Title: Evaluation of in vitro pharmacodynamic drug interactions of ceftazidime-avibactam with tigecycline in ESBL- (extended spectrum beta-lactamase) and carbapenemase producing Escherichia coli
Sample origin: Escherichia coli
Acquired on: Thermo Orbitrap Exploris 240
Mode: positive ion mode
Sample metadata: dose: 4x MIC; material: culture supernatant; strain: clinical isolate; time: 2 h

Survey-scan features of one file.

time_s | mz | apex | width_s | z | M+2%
734 | 436.2077 | 2.7e6 | 9 | 2 | -
734 | 373.1713 | 1.2e6 | 7 | 1 | -
736 | 150.0581 | 3.1e6 | 3 | - | -
736 | 274.2478 | 7.2e5 | 8 | 1 | -
737 | 217.0817 | 1.8e6 | 7 | 1 | -
737 | 72.0794 | 9.6e5 | 8 | - | -
738 | 275.1842 | 6.4e6 | 8 | 1 | -
738 | 547.3666 | 4.1e6 | 6 | 1 | -
738 | 400.2299 | 3.4e6 | 8 | 1 | -
738 | 68.5472 | 8.3e5 | 8 | - | -
738 | 175.1188 | 6.7e5 | 8 | - | -
738 | 257.0744 | 6.0e5 | 7 | - | -
738 | 296.1686 | 5.8e5 | 8 | - | -
739 | 150.0581 | 3.1e6 | 9 | - | -
739 | 90.0548 | 2.8e6 | 4 | - | -
740 | 404.2022 | 6.8e5 | 7 | 1 | -
741 | 322.1869 | 6.2e6 | 7 | 1 | -
741 | 193.0817 | 7.9e5 | 6 | - | -
741 | 561.7796 | 7.0e5 | 12 | - | -
742 | 407.2284 | 4.1e6 | 6 | 1 | -
742 | 695.3401 | 2.0e6 | 14 | 2 | -
742 | 421.1859 | 8.6e5 | 6 | 1 | -
742 | 170.0922 | 5.8e5 | 8 | - | -
743 | 310.1869 | 6.5e5 | 8 | - | -
743 | 442.2403 | 5.5e5 | 6 | - | -
744 | 365.1849 | 1.1e6 | 6 | 1 | -
744 | 343.2084 | 6.6e5 | 6 | - | -
745 | 72.0806 | 3.5e6 | 44 | - | -
745 | 460.3124 | 3.4e6 | 8 | 1 | -
745 | 267.1337 | 2.3e6 | 5 | 1 | -
746 | 767.4028 | 9.9e5 | 8 | 1 | 14
746 | 497.7604 | 8.7e5 | 10 | - | -
746 | 299.0845 | 8.6e5 | 5 | - | -
746 | 384.2057 | 5.9e5 | 9 | 2 | -
746 | 389.2140 | 5.4e5 | 6 | - | -
746 | 362.1553 | 3.2e6 | 5 | 1 | -
746 | 241.0817 | 1.4e6 | 5 | 1 | -
746 | 542.2559 | 1.0e6 | 5 | - | -
746 | 226.1548 | 8.9e5 | 7 | - | -
746 | 133.5840 | 8.2e5 | 10 | - | -
746 | 429.2451 | 7.9e5 | 11 | - | -
746 | 553.1981 | 6.3e5 | 4 | - | -
747 | 90.0548 | 2.6e6 | 10 | - | -
747 | 104.0705 | 2.3e6 | 49 | - | -
747 | 161.1282 | 9.7e5 | 5 | - | -
747 | 525.7692 | 6.5e5 | 13 | 2 | -
747 | 339.1788 | 5.3e5 | 5 | - | -
748 | 176.0551 | 2.2e6 | 8 | - | -
748 | 497.2586 | 1.4e6 | 12 | 1 | -
748 | 267.1580 | 8.7e5 | 11 | - | -
748 | 88.0391 | 8.5e5 | 8 | - | -
749 | 278.6634 | 2.1e6 | 7 | 2 | -
749 | 227.1137 | 1.8e6 | 8 | 1 | -
749 | 246.1715 | 6.8e5 | 11 | - | -
749 | 556.3193 | 6.3e5 | 7 | 1 | -
750 | 294.1808 | 4.1e6 | 7 | 1 | -
750 | 273.1686 | 1.6e6 | 7 | 1 | -
750 | 137.0910 | 1.6e6 | 6 | - | -
750 | 431.1881 | 6.8e5 | 7 | - | -
750 | 432.1721 | 6.3e5 | 6 | - | -
750 | 70.0638 | 5.2e5 | 9 | - | -
751 | 70.0650 | 4.1e6 | 50 | 1 | -
751 | 118.0861 | 3.8e6 | 6 | - | -
751 | 175.1188 | 2.8e6 | 6 | 1 | -
751 | 378.1504 | 2.0e6 | 6 | 1 | -
752 | 191.0661 | 1.7e6 | 6 | - | -
752 | 420.2219 | 6.9e5 | 8 | 2 | -
752 | 355.1245 | 5.0e5 | 6 | - | -
753 | 72.0794 | 9.8e5 | 8 | - | -
753 | 147.1127 | 9.3e5 | 10 | - | -
753 | 129.1021 | 8.0e5 | 12 | - | -
753 | 382.1718 | 5.9e5 | 17 | 1 | -
754 | 228.1705 | 3.3e6 | 8 | 1 | -
754 | 247.1784 | 2.2e6 | 8 | 1 | -
754 | 403.2296 | 9.5e5 | 6 | 1 | -
754 | 348.1398 | 8.5e5 | 6 | 1 | -
755 | 217.0817 | 4.5e6 | 6 | 1 | -
755 | 517.7720 | 2.1e6 | 8 | 2 | -
755 | 562.2774 | 1.2e6 | 10 | 2 | -
755 | 84.0806 | 5.2e5 | 24 | - | -
756 | 404.2025 | 2.1e6 | 6 | 1 | -
756 | 303.2023 | 9.1e5 | 8 | - | -
756 | 360.1399 | 9.0e5 | 5 | - | -
757 | 361.2079 | 6.3e6 | 6 | 1 | 2
758 | 372.2239 | 2.6e6 | 11 | - | -
758 | 148.0603 | 1.1e6 | 14 | - | -
758 | 86.0963 | 5.2e6 | 21 | - | -
758 | 118.0861 | 4.0e6 | 15 | - | -
758 | 90.0548 | 2.6e6 | 10 | - | -
758 | 192.0865 | 2.0e6 | 8 | 1 | -
758 | 373.1715 | 6.2e5 | 6 | 1 | -
759 | 415.2114 | 5.7e5 | 8 | 2 | -
760 | 270.1809 | 5.0e5 | 10 | - | -
761 | 334.1795 | 1.4e6 | 11 | 2 | -
761 | 157.1082 | 1.0e6 | 5 | - | -
761 | 532.2670 | 9.4e5 | 10 | 2 | -
761 | 314.1708 | 8.9e5 | 8 | 1 | -
761 | 386.2396 | 6.7e5 | 6 | 1 | -
761 | 245.1131 | 6.4e5 | 9 | 1 | -
762 | 395.2035 | 1.4e6 | 7 | 1 | -
762 | 485.2350 | 5.2e5 | 15 | 2 | -
762 | 325.1391 | 5.2e5 | 7 | - | -
763 | 402.1869 | 4.9e6 | 9 | 1 | 3
763 | 188.1756 | 4.6e6 | 7 | 1 | -
763 | 425.2616 | 2.8e6 | 10 | 1 | -
763 | 171.1490 | 8.8e5 | 7 | - | -
763 | 483.2432 | 8.7e5 | 14 | 2 | -
763 | 347.2285 | 7.4e5 | 8 | 1 | -
763 | 456.7244 | 7.0e5 | 7 | 2 | -
764 | 411.2235 | 4.9e6 | 8 | 1 | 3
764 | 386.1320 | 8.3e5 | 9 | - | -
764 | 727.8880 | 7.8e5 | 13 | 2 | -
764 | 519.2593 | 7.5e5 | 15 | 2 | -
764 | 329.1928 | 6.5e5 | 7 | - | -
764 | 247.1397 | 5.7e5 | 6 | - | -
765 | 173.1283 | 9.9e5 | 8 | 1 | -
765 | 625.8089 | 5.4e5 | 12 | 2 | -
766 | 227.1389 | 6.6e5 | 20 | - | -
766 | 84.0806 | 6.4e5 | 7 | - | -
767 | 70.0638 | 1.4e6 | 7 | - | -
767 | 506.2451 | 8.7e5 | 6 | 1 | -
767 | 243.1337 | 7.9e5 | 13 | - | -
768 | 226.1549 | 4.8e6 | 7 | 1 | -
768 | 245.1628 | 2.7e6 | 7 | - | -
768 | 407.1956 | 2.1e6 | 8 | 1 | -
768 | 303.1119 | 5.2e5 | 7 | - | -
769 | 333.2129 | 5.9e6 | 7 | 1 | -
769 | 244.1587 | 2.0e6 | 4 | - | -
769 | 421.1861 | 1.9e6 | 7 | 1 | -
769 | 122.5862 | 9.9e5 | 8 | - | -
769 | 415.2186 | 8.8e5 | 6 | 1 | -
769 | 385.1955 | 6.6e5 | 9 | - | -
769 | 271.1034 | 6.4e5 | 6 | - | -
770 | 90.0548 | 2.7e6 | 19 | - | -
770 | 267.1086 | 1.3e6 | 8 | 1 | 6
770 | 262.1394 | 6.8e5 | 7 | 1 | 15
771 | 86.0963 | 5.1e6 | 7 | - | -
771 | 367.1973 | 1.5e6 | 7 | 1 | -
771 | 532.2832 | 7.8e5 | 7 | 1 | -
771 | 212.0665 | 6.3e5 | 8 | - | -
771 | 393.1801 | 5.8e5 | 7 | 1 | -
771 | 590.7879 | 5.6e5 | 10 | 2 | -
772 | 72.0806 | 2.8e6 | 16 | - | -
773 | 416.7479 | 5.8e5 | 9 | - | -
774 | 245.0767 | 1.2e6 | 6 | 1 | -
775 | 258.1447 | 5.4e5 | 6 | - | -
776 | 386.2145 | 1.8e6 | 6 | 1 | -
776 | 257.1243 | 1.2e6 | 7 | 1 | -
776 | 374.2146 | 1.2e6 | 6 | 1 | -
776 | 311.1236 | 7.3e5 | 6 | 1 | -
777 | 310.1872 | 4.8e6 | 5 | 1 | -
777 | 158.0922 | 1.7e6 | 3 | - | -
777 | 176.1158 | 1.4e6 | 3 | - | -
777 | 227.1137 | 1.2e6 | 6 | - | -
777 | 278.1530 | 8.1e5 | 5 | - | -
778 | 285.2031 | 1.6e6 | 5 | 1 | -
778 | 221.0766 | 7.7e5 | 6 | - | -
779 | 364.1348 | 5.7e5 | 7 | - | -
780 | 399.2380 | 2.5e6 | 9 | 1 | 6
781 | 70.0650 | 4.6e6 | 36 | - | -
781 | 523.3414 | 4.3e6 | 5 | 1 | -
781 | 697.4525 | 1.7e6 | 5 | 1 | -
781 | 157.1082 | 1.7e6 | 7 | 1 | -
781 | 130.0973 | 1.6e6 | 8 | 1 | -
781 | 180.1353 | 1.0e6 | 7 | - | -
781 | 60.0555 | 9.1e5 | 6 | - | -
781 | 355.2503 | 7.8e5 | 7 | - | -
781 | 112.0868 | 6.3e5 | 8 | - | -
781 | 371.2122 | 5.9e5 | 7 | - | -
782 | 175.1237 | 3.2e6 | 7 | - | -
782 | 175.1226 | 2.4e6 | 7 | - | -
782 | 197.1006 | 9.9e5 | 9 | - | -
782 | 115.0864 | 9.1e5 | 23 | - | -
782 | 175.1279 | 6.6e5 | 6 | - | -
782 | 84.0806 | 5.8e5 | 5 | - | -
782 | 512.2932 | 5.6e5 | 7 | - | -
783 | 175.0862 | 8.7e5 | 8 | - | -
785 | 171.1490 | 1.7e6 | 6 | 1 | -
786 | 72.0806 | 2.9e6 | 8 | - | -
786 | 285.0843 | 1.2e6 | 9 | - | -
787 | 401.2139 | 9.4e5 | 6 | 1 | -
787 | 201.1106 | 7.1e5 | 6 | - | -
788 | 429.2453 | 5.4e5 | 7 | 1 | -
789 | 90.0548 | 2.5e6 | 38 | - | -
789 | 416.1660 | 8.7e5 | 7 | 1 | -
789 | 479.7238 | 6.3e5 | 9 | - | -
790 | 311.1730 | 1.0e6 | 6 | - | -
790 | 416.2248 | 7.3e5 | 10 | 1 | -
790 | 372.2238 | 5.9e5 | 12 | 1 | -
791 | 86.0963 | 5.2e6 | 9 | - | -
791 | 244.1653 | 4.5e6 | 19 | 1 | -
791 | 150.0581 | 3.0e6 | 12 | - | -
791 | 303.1119 | 1.5e6 | 6 | 1 | -
792 | 130.0857 | 4.0e6 | 4 | - | -
792 | 569.7771 | 8.8e5 | 8 | 2 | -
792 | 569.7593 | 6.6e5 | 7 | 2 | -
792 | 475.2617 | 5.4e5 | 6 | - | -
793 | 72.0806 | 3.2e6 | 10 | - | -
793 | 256.6449 | 6.9e5 | 6 | - | -
793 | 373.2321 | 6.3e5 | 6 | 2 | -
793 | 114.1024 | 5.4e5 | 6 | - | -
794 | 512.2821 | 1.1e6 | 7 | 1 | -
794 | 240.1705 | 7.4e5 | 4 | - | -
794 | 258.1942 | 7.0e5 | 4 | - | -
794 | 223.1439 | 6.0e5 | 4 | - | -
795 | 346.2081 | 2.5e6 | 7 | 1 | -
795 | 358.2082 | 1.6e6 | 13 | - | -
795 | 157.1082 | 1.5e6 | 5 | - | -
795 | 130.0825 | 1.4e6 | 5 | - | -
795 | 797.4136 | 5.2e5 | 9 | 1 | -
796 | 272.1715 | 1.6e6 | 19 | 1 | -
796 | 213.0980 | 1.3e6 | 8 | - | -
796 | 286.1506 | 8.9e5 | 6 | - | -
796 | 228.4168 | 6.6e5 | 10 | - | -
796 | 284.1713 | 6.4e5 | 10 | - | -
796 | 112.0755 | 5.7e5 | 8 | - | -
796 | 147.1156 | 4.6e6 | 7 | - | -
796 | 147.1175 | 2.3e6 | 6 | - | -
796 | 136.1062 | 2.0e6 | 8 | - | -
796 | 147.1366 | 1.7e6 | 5 | - | -
796 | 147.0878 | 1.6e6 | 5 | - | -
796 | 130.0893 | 1.5e6 | 8 | - | -
796 | 147.1217 | 7.8e5 | 5 | - | -
796 | 130.0900 | 7.5e5 | 7 | - | -
796 | 147.1038 | 6.4e5 | 6 | - | -
796 | 130.0653 | 6.1e5 | 6 | - | -
796 | 249.0715 | 5.8e5 | 8 | - | -
796 | 275.2074 | 5.6e5 | 7 | - | -
797 | 149.1168 | 2.6e6 | 9 | 1 | -
797 | 147.1071 | 1.6e6 | 8 | - | -
797 | 269.1493 | 8.9e5 | 7 | - | -
797 | 147.1013 | 6.8e5 | 5 | - | -
797 | 477.2702 | 5.3e5 | 7 | - | -
798 | 147.1089 | 4.8e6 | 9 | - | -
798 | 147.0890 | 1.6e6 | 4 | - | -
798 | 101.1072 | 1.6e6 | 8 | - | -
798 | 173.1283 | 1.1e6 | 14 | - | -
798 | 147.1198 | 1.1e6 | 11 | - | -
798 | 132.0903 | 9.7e5 | 8 | - | -
798 | 130.0664 | 6.3e5 | 4 | - | -
799 | 439.2182 | 3.6e6 | 6 | 1 | -
799 | 147.1374 | 1.4e6 | 3 | - | -
799 | 371.2319 | 1.1e6 | 12 | - | -
799 | 317.1927 | 7.6e5 | 6 | - | -
799 | 373.2078 | 6.2e5 | 7 | - | -
800 | 70.0650 | 3.4e6 | 12 | - | -
800 | 542.2925 | 1.5e6 | 10 | 1 | -
800 | 147.1186 | 1.3e6 | 7 | - | -
801 | 467.2244 | 6.4e5 | 7 | - | -
802 | 225.1265 | 5.3e6 | 12 | 1 | 6
802 | 277.1390 | 2.2e6 | 6 | 1 | -
802 | 290.1456 | 9.8e5 | 6 | - | -
802 | 396.2365 | 8.7e5 | 10 | 2 | -
802 | 459.2668 | 7.1e5 | 7 | 1 | -
803 | 333.2128 | 5.9e6 | 7 | 1 | -
803 | 695.3277 | 9.4e5 | 15 | - | -
804 | 375.2234 | 4.2e6 | 7 | 1 | -
804 | 490.2502 | 3.4e6 | 7 | 1 | 3
804 | 494.3078 | 7.8e5 | 10 | - | -
805 | 507.2773 | 3.0e6 | 9 | 2 | -
805 | 557.3033 | 3.0e6 | 7 | 1 | 4
805 | 331.2084 | 1.5e6 | 8 | 1 | -
805 | 445.2400 | 6.2e5 | 9 | - | -
805 | 388.2188 | 6.0e5 | 11 | - | -
805 | 376.2187 | 5.2e5 | 8 | - | -
806 | 218.1497 | 2.4e6 | 8 | 1 | -
806 | 695.8291 | 7.9e5 | 10 | 1 | -
807 | 285.2030 | 3.9e6 | 8 | 1 | -
808 | 205.1181 | 6.0e5 | 6 | - | -
808 | 662.3114 | 5.6e5 | 20 | 2 | -
808 | 247.6577 | 5.0e5 | 10 | - | -
809 | 258.1446 | 8.9e5 | 7 | 1 | -
809 | 143.1052 | 7.7e5 | 6 | - | -
809 | 245.0380 | 6.8e5 | 7 | - | -
809 | 247.1286 | 6.2e5 | 6 | - | -
809 | 229.1180 | 5.2e5 | 7 | - | -
810 | 249.0451 | 2.1e6 | 6 | - | -
810 | 278.6509 | 6.8e5 | 8 | 2 | -
810 | 241.0309 | 6.4e5 | 7 | - | -
810 | 304.1612 | 2.0e6 | 7 | 1 | -
810 | 304.1742 | 6.9e5 | 7 | - | -
811 | 72.0806 | 3.1e6 | 21 | - | -
813 | 150.0581 | 2.8e6 | 14 | - | -
813 | 329.1928 | 5.6e5 | 6 | - | -
814 | 213.0980 | 5.8e6 | 6 | 1 | -
814 | 555.2766 | 7.7e5 | 8 | 1 | -
815 | 690.3116 | 9.6e5 | 13 | 2 | -
815 | 526.2431 | 6.1e5 | 11 | 2 | -
816 | 290.1456 | 1.2e6 | 6 | 1 | -
816 | 501.3753 | 1.2e6 | 11 | 1 | -
816 | 289.1867 | 7.9e5 | 8 | 1 | -
816 | 251.1914 | 6.4e5 | 9 | 2 | -
816 | 364.6934 | 5.1e5 | 6 | 2 | -
818 | 397.2555 | 2.7e6 | 9 | 1 | -
818 | 427.7091 | 1.2e6 | 11 | 2 | -
818 | 243.1086 | 9.1e5 | 9 | 1 | -
818 | 277.1391 | 7.9e5 | 6 | 1 | -
819 | 104.0705 | 1.9e6 | 15 | - | -
819 | 409.7525 | 6.0e5 | 10 | - | -
820 | 133.0969 | 6.5e6 | 3 | 1 | -
820 | 354.1769 | 8.6e5 | 7 | 1 | -
820 | 360.1987 | 7.9e5 | 7 | 1 | -
821 | 276.1553 | 2.2e6 | 6 | 1 | -
821 | 247.1532 | 6.6e5 | 7 | - | -
822 | 421.2115 | 5.1e5 | 16 | 2 | -
823 | 490.2503 | 2.0e6 | 7 | 1 | -
825 | 129.1021 | 3.7e6 | 6 | - | -
825 | 301.2231 | 3.5e6 | 16 | 1 | -
825 | 262.1395 | 2.9e6 | 6 | 1 | -
825 | 150.0581 | 2.9e6 | 7 | - | -
825 | 258.1943 | 8.6e5 | 7 | - | -
825 | 240.1705 | 8.0e5 | 8 | 1 | -
825 | 481.3162 | 6.2e5 | 6 | 1 | -
827 | 588.4070 | 3.1e6 | 7 | 1 | 7
827 | 133.1050 | 6.4e5 | 346 | - | -
828 | 118.0861 | 4.1e6 | 89 | - | -
828 | 72.0806 | 3.3e6 | 23 | - | -
828 | 90.0548 | 2.4e6 | 6 | - | -
828 | 294.7073 | 2.3e6 | 8 | 2 | -
828 | 132.0653 | 1.0e6 | 227 | - | -
828 | 439.1949 | 5.3e5 | 8 | 2 | -
829 | 86.0963 | 6.0e6 | 8 | - | -
829 | 526.2977 | 5.9e5 | 9 | 1 | -
830 | 266.1659 | 6.0e5 | 7 | 2 | -
831 | 243.1085 | 1.6e6 | 7 | 1 | -
831 | 577.7746 | 7.6e5 | 12 | 2 | -
832 | 512.2821 | 7.3e5 | 14 | 1 | -
832 | 374.2142 | 5.6e5 | 7 | 1 | -
833 | 425.2615 | 3.8e6 | 9 | 1 | 3
833 | 213.1345 | 1.0e6 | 10 | - | -
833 | 277.1634 | 8.6e5 | 11 | - | -
833 | 390.2092 | 5.3e5 | 8 | - | -
834 | 425.2140 | 6.9e5 | 8 | 1 | -
834 | 84.0806 | 1.6e6 | 19 | - | -
835 | 690.3117 | 2.5e6 | 14 | 2 | -
835 | 200.1392 | 2.1e6 | 7 | 1 | -
835 | 219.1471 | 9.1e5 | 14 | 1 | -
835 | 467.7056 | 8.5e5 | 7 | 2 | -
835 | 240.1315 | 6.0e5 | 11 | - | -
836 | 90.0548 | 2.5e6 | 7 | - | -
836 | 104.0705 | 1.9e6 | 16 | - | -
836 | 360.1987 | 1.4e6 | 6 | 1 | -
836 | 218.1429 | 6.3e5 | 12 | - | -
836 | 479.2224 | 6.2e5 | 7 | 2 | -
837 | 86.0963 | 6.4e6 | 14 | - | -
837 | 166.0860 | 5.0e6 | 14 | - | -
842 | 201.1232 | 2.7e6 | 8 | 1 | -
843 | 577.2818 | 5.8e5 | 7 | 1 | -
844 | 294.1479 | 4.1e6 | 9 | 1 | 4
844 | 88.0391 | 5.3e5 | 3 | - | -
845 | 150.0581 | 2.9e6 | 6 | - | -
846 | 230.1497 | 8.2e5 | 12 | 1 | -
846 | 334.1605 | 8.1e5 | 6 | - | -
847 | 489.2410 | 5.7e5 | 6 | - | -
847 | 393.1984 | 6.8e5 | 7 | 2 | -
848 | 186.0160 | 6.1e6 | 9 | 1 | -
848 | 88.0391 | 2.7e6 | 9 | 1 | -
848 | 371.0248 | 8.9e5 | 7 | 1 | -
848 | 405.2089 | 8.9e5 | 6 | 1 | -
848 | 405.1977 | 5.6e5 | 6 | - | -
849 | 74.0599 | 8.3e5 | 16 | - | -
849 | 503.3183 | 7.7e5 | 7 | 1 | -
849 | 256.6448 | 7.4e5 | 8 | - | -
849 | 252.1629 | 6.5e5 | 6 | 2 | -
849 | 559.7879 | 5.2e5 | 11 | 2 | -
851 | 361.1827 | 3.7e6 | 6 | 1 | 2
851 | 150.0581 | 2.8e6 | 8 | - | -
851 | 90.0548 | 2.4e6 | 26 | - | -
852 | 72.0806 | 2.9e6 | 12 | - | -
852 | 333.1401 | 1.0e6 | 7 | 1 | -
852 | 275.1712 | 8.6e5 | 6 | - | -
852 | 303.1772 | 6.5e5 | 9 | 1 | -
853 | 166.0860 | 5.1e6 | 37 | - | -
853 | 425.2140 | 2.9e6 | 6 | 1 | -
854 | 70.0650 | 3.5e6 | 4 | - | -
854 | 104.0705 | 2.0e6 | 36 | - | -
854 | 718.8644 | 1.9e6 | 14 | 2 | -
854 | 532.2719 | 8.5e5 | 6 | 1 | -
855 | 428.7351 | 5.4e5 | 10 | 2 | -
856 | 287.1234 | 6.1e6 | 6 | 1 | -
856 | 173.1282 | 1.3e6 | 6 | 1 | -
856 | 222.6556 | 6.6e5 | 7 | 2 | -
857 | 573.2984 | 1.8e6 | 6 | 1 | -
857 | 84.0806 | 1.2e6 | 10 | 1 | -
857 | 192.0865 | 6.4e5 | 17 | - | -
857 | 609.2606 | 5.9e5 | 6 | 1 | -
857 | 347.1922 | 5.5e5 | 9 | 1 | -
857 | 186.1235 | 5.4e5 | 6 | - | -
858 | 163.1075 | 4.1e6 | 6 | 1 | -
858 | 333.1878 | 1.1e6 | 7 | 1 | 13
858 | 128.0704 | 8.2e5 | 15 | 1 | -
858 | 318.2132 | 9.9e5 | 6 | 1 | -
858 | 261.1555 | 8.8e5 | 6 | - | -
858 | 145.0970 | 6.7e5 | 7 | - | -
859 | 338.1819 | 3.9e6 | 6 | 1 | -
859 | 275.2074 | 8.5e5 | 15 | 1 | -
859 | 494.3080 | 7.3e5 | 15 | 1 | -
860 | 258.1446 | 1.6e6 | 6 | 1 | -
861 | 668.9927 | 1.1e6 | 17 | 3 | -
861 | 377.2028 | 6.9e5 | 8 | 1 | -
